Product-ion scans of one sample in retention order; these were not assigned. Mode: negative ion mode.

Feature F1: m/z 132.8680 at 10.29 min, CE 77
90.313 0.024
105.917 0.021
123.498 0.023
132.868 1.000

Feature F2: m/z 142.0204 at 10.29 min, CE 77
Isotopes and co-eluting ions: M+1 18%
46.084 0.064
49.476 0.067
51.649 0.054
51.892 0.057
59.014 1.000
60.017 0.849
81.621 0.060
90.573 0.058
95.413 0.077

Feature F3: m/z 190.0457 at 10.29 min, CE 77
50.024 0.076
72.094 0.078
77.029 0.325
108.043 1.000

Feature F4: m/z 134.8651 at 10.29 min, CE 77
71.675 0.021
131.400 0.018
134.866 1.000

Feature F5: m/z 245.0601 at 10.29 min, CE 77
53.970 0.097
61.988 0.462
98.029 0.102
98.063 0.132
143.056 0.146
160.083 1.000

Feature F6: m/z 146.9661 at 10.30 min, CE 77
45.994 0.038
61.988 1.000

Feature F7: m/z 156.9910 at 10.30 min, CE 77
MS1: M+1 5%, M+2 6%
53.607 0.045
54.454 0.049
59.014 1.000
65.509 0.046
88.096 0.048

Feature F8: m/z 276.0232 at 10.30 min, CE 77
155.114 0.342
168.994 1.000
171.010 0.817
196.999 0.406

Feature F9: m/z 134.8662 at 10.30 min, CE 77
40.781 0.019
47.895 0.019
50.881 0.020
55.426 0.020
71.814 0.019
134.866 1.000

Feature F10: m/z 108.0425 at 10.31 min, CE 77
77.029 1.000
108.043 0.558

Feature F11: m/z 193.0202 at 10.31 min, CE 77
45.705 0.038
49.555 0.041
61.988 1.000
101.114 0.039
108.043 0.146
111.469 0.040

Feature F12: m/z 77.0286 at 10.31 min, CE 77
77.029 1.000

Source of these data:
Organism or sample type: Escherichia coli
Acquired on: Thermo Orbitrap Exploris 240
Run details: strain: clinical isolate; time: 4 h; treatment: untreated growth control; material: bacterial cell pellet
Data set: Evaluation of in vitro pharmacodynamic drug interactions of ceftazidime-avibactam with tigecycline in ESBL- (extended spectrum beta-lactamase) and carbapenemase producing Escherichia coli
